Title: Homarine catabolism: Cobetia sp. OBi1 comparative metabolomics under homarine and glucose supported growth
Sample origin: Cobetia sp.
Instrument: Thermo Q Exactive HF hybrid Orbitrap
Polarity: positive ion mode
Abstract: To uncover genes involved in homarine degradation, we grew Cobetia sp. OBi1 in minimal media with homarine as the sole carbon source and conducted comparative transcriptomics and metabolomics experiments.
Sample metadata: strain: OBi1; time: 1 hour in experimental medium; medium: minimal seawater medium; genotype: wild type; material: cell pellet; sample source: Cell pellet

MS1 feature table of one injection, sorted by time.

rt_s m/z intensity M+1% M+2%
1291 151.035 2.7e4 - -
1291 187.945 1.3e4 - -
1291 392.288 1.2e4 - -
1292 198.001 3.0e4 - -
1292 129.957 1.3e4 - -
1293 165.067 6.3e4 10 -
1293 378.901 2.1e4 - -
1293 212.212 1.4e4 - -
1293 181.163 9.1e3 - -
1296 179.061 8.8e3 - -
1298 106.972 4.4e4 - -
1298 218.896 1.2e4 - -
1300 144.081 8.4e3 - -
1303 380.900 8.0e3 - -
1303 335.945 7.9e3 - -
1305 161.999 2.0e4 - -
1307 165.071 1.9e4 - -
1307 257.968 8.3e3 - -
1308 119.040 3.5e4 - -
1308 82.027 1.2e4 - -
1309 197.017 2.9e4 - -
1309 251.979 9.4e3 - -
1311 418.894 2.5e4 - -
1311 273.254 9.1e3 - -
1312 186.944 8.7e4 - -
1312 137.984 6.5e4 - -
1312 218.937 2.8e4 - -
1312 122.970 1.4e4 - -
1312 273.961 1.3e4 - -
1313 297.960 1.9e4 - -
1313 203.053 1.8e4 - -
1313 195.975 9.2e3 - -
1314 161.050 5.1e4 - -
1314 124.041 4.5e4 - -
1314 375.938 3.2e4 - -
1315 374.904 2.6e4 - -
1315 318.112 1.8e4 - -
1315 280.984 1.4e4 - -
1315 274.937 1.3e4 - -
1315 121.973 1.3e4 - -
1315 274.994 1.3e4 - -
1315 179.064 8.6e3 - -
1316 298.910 1.6e4 - -
1316 358.919 8.5e3 - -
1318 135.067 6.8e4 - -
1318 108.081 4.5e4 - -
